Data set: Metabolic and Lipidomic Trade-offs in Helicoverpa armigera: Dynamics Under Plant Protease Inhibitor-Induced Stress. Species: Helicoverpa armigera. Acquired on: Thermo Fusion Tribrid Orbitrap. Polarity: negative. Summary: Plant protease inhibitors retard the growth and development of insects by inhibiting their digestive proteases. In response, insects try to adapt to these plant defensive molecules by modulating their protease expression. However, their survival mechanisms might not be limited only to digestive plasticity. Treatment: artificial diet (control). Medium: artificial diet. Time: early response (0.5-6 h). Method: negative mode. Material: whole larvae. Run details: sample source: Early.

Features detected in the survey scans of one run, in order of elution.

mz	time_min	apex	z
298.887	6.45	1.0e4	-
483.278	6.48	4.6e4	1
475.339	6.48	2.2e4	1
716.840	6.48	1.9e4	-
776.814	6.48	1.5e4	-
644.851	6.48	1.4e4	-
366.874	6.48	1.3e4	-
1009.589	6.48	1.1e4	1
531.883	6.48	9.2e3	-
646.856	6.51	7.9e4	1
428.317	6.51	3.0e4	1
786.843	6.51	2.5e4	-
587.359	6.51	2.1e4	1
666.841	6.51	1.7e4	-
522.914	6.51	1.5e4	-
854.830	6.51	1.4e4	-
786.492	6.51	1.1e4	-
643.850	6.51	9.0e3	-
850.818	6.54	1.8e4	-
657.888	6.54	1.7e4	-
511.364	6.54	1.6e4	-
673.875	6.54	1.3e4	-
527.871	6.54	1.1e4	-
852.816	6.54	9.7e3	-
926.537	6.54	9.6e3	-
595.858	6.54	9.3e3	-
718.855	6.56	4.2e4	-
580.865	6.56	4.0e4	-
568.840	6.56	3.0e4	-
640.839	6.56	2.8e4	-
537.900	6.56	2.8e4	-
874.545	6.56	2.6e4	1
605.887	6.56	2.1e4	-
772.802	6.56	1.3e4	-
734.829	6.56	1.3e4	-
632.923	6.56	9.6e3	-
774.799	6.56	9.4e3	-
571.400	6.56	8.5e3	-
701.351	6.59	7.8e4	1
714.843	6.59	5.4e4	1
792.860	6.59	4.8e4	-
368.317	6.59	3.4e4	-
782.831	6.59	3.3e4	-
500.852	6.59	3.0e4	-
469.912	6.59	2.8e4	-
669.280	6.59	2.7e4	1
636.827	6.59	2.4e4	-
432.865	6.59	2.3e4	-
619.421	6.59	2.2e4	1
708.827	6.59	2.2e4	-
362.283	6.59	1.3e4	-
771.500	6.59	1.3e4	-
384.862	6.59	1.1e4	-
784.828	6.59	1.1e4	-
802.816	6.59	9.6e3	-
773.375	6.59	9.5e3	-
731.546	6.59	9.0e3	-
642.836	6.59	8.9e3	-
724.872	6.62	7.9e4	1
444.891	6.62	4.4e4	-
604.363	6.62	4.2e4	1
541.368	6.62	2.3e4	-
860.847	6.62	2.3e4	-
502.849	6.62	2.0e4	-
364.877	6.62	1.8e4	-
638.824	6.62	1.6e4	-
706.811	6.62	1.4e4	-
590.902	6.62	1.4e4	-
443.897	6.62	1.3e4	-
730.816	6.62	1.0e4	-
503.881	6.62	9.4e3	-
512.878	6.65	4.0e4	-
704.815	6.65	2.0e4	-
325.202	6.65	1.9e4	-
579.872	6.65	1.4e4	-
679.416	6.65	1.3e4	1
918.805	6.65	1.0e4	-
710.824	6.65	1.0e4	-
721.537	6.68	3.9e4	1
333.938	6.68	2.0e4	-
611.429	6.68	1.9e4	1
296.890	6.68	1.7e4	-
928.834	6.68	1.4e4	-
651.871	6.68	1.0e4	-
323.909	6.68	9.1e3	-
747.404	6.68	8.8e3	-
443.865	6.68	8.6e3	-
596.393	6.71	2.7e4	1
526.855	6.71	2.0e4	-
570.836	6.71	2.0e4	-
662.828	6.71	1.3e4	-
844.801	6.71	1.1e4	-
591.453	6.71	9.9e3	-
719.858	6.71	9.7e3	-
596.840	6.71	9.3e3	-
737.254	6.77	5.1e4	1
805.241	6.77	3.0e4	1
703.527	6.77	2.2e4	1
550.281	6.77	2.1e4	-
523.262	6.77	1.9e4	-
637.432	6.77	1.7e4	-
1009.203	6.77	1.4e4	-
582.392	6.77	1.2e4	-
465.284	6.77	1.2e4	-
367.246	6.77	9.7e3	-
465.322	6.77	9.5e3	-
669.266	6.80	8.1e4	1
873.228	6.80	2.4e4	1
941.216	6.80	2.4e4	1
659.238	6.80	1.5e4	-
727.225	6.80	1.3e4	-
795.212	6.80	9.9e3	-
391.896	6.80	9.5e3	-
863.200	6.80	9.2e3	-
590.450	6.83	6.9e4	-
821.451	6.83	2.1e4	1
591.250	6.83	1.3e4	-
807.472	6.83	1.3e4	-
499.364	6.86	6.9e4	1
308.916	6.86	3.4e4	-
551.305	6.86	2.0e4	-
384.161	6.86	1.9e4	-
500.395	6.86	1.7e4	-
591.320	6.86	1.7e4	-
823.467	6.86	1.4e4	-
825.483	6.86	1.1e4	-
799.132	6.86	9.3e3	-
400.155	6.89	6.3e4	1
711.505	6.89	6.3e4	1
371.153	6.89	5.1e4	1
559.307	6.89	4.5e4	1
707.474	6.89	3.7e4	-
770.498	6.89	3.3e4	-
494.333	6.89	3.2e4	-
856.534	6.89	2.9e4	1
381.161	6.89	2.8e4	-
701.476	6.89	2.4e4	1
695.282	6.89	2.3e4	1
724.464	6.89	2.1e4	1
726.480	6.89	2.1e4	1
697.444	6.89	1.9e4	1
779.407	6.89	1.8e4	-
683.465	6.89	1.8e4	-
423.145	6.89	1.8e4	-
442.166	6.89	1.4e4	-
663.157	6.89	1.4e4	-
728.496	6.89	1.2e4	-
593.367	6.89	1.1e4	-
768.482	6.89	1.1e4	-
431.111	6.89	1.0e4	-
257.052	6.89	9.8e3	-
731.145	6.89	9.8e3	-
318.774	6.89	9.5e3	-
769.500	6.89	9.5e3	-
478.331	6.89	9.2e3	-
693.494	6.92	5.5e4	1
361.163	6.92	4.3e4	1
594.395	6.92	3.5e4	1
699.460	6.92	2.9e4	1
377.272	6.92	2.7e4	-
353.163	6.92	2.7e4	-
691.479	6.92	2.6e4	1
627.294	6.92	2.4e4	-
236.105	6.92	1.9e4	-
433.112	6.92	1.9e4	-
374.132	6.92	1.7e4	-
651.388	6.92	1.6e4	-
430.113	6.92	1.3e4	-
681.448	6.92	1.1e4	-
831.257	6.92	1.0e4	-
510.153	6.92	8.6e3	-
295.182	6.92	8.5e3	-
320.775	6.92	8.5e3	-
709.489	6.94	5.3e4	1
338.197	6.94	4.6e4	-
599.395	6.94	4.2e4	1
473.282	6.94	3.2e4	-
943.471	6.94	3.1e4	1
1011.459	6.94	1.9e4	1
1079.446	6.94	1.1e4	1
763.269	6.94	1.0e4	-
555.368	6.94	9.7e3	-
353.269	6.97	4.2e4	1
356.166	6.97	1.4e4	-
439.888	7.00	1.9e4	-
301.238	7.00	1.4e4	-
249.964	7.00	1.2e4	-
875.531	7.03	3.2e4	1
508.340	7.03	2.7e4	-
235.926	7.03	1.1e4	-
459.348	7.03	8.6e3	-
873.515	7.09	2.4e4	1
928.553	7.09	1.5e4	1
456.218	7.09	1.4e4	-
383.316	7.09	1.3e4	-
649.480	7.09	9.4e3	-
636.406	7.12	3.2e4	1
859.534	7.12	2.4e4	1
905.541	7.12	1.7e4	1
533.234	7.12	1.5e4	-
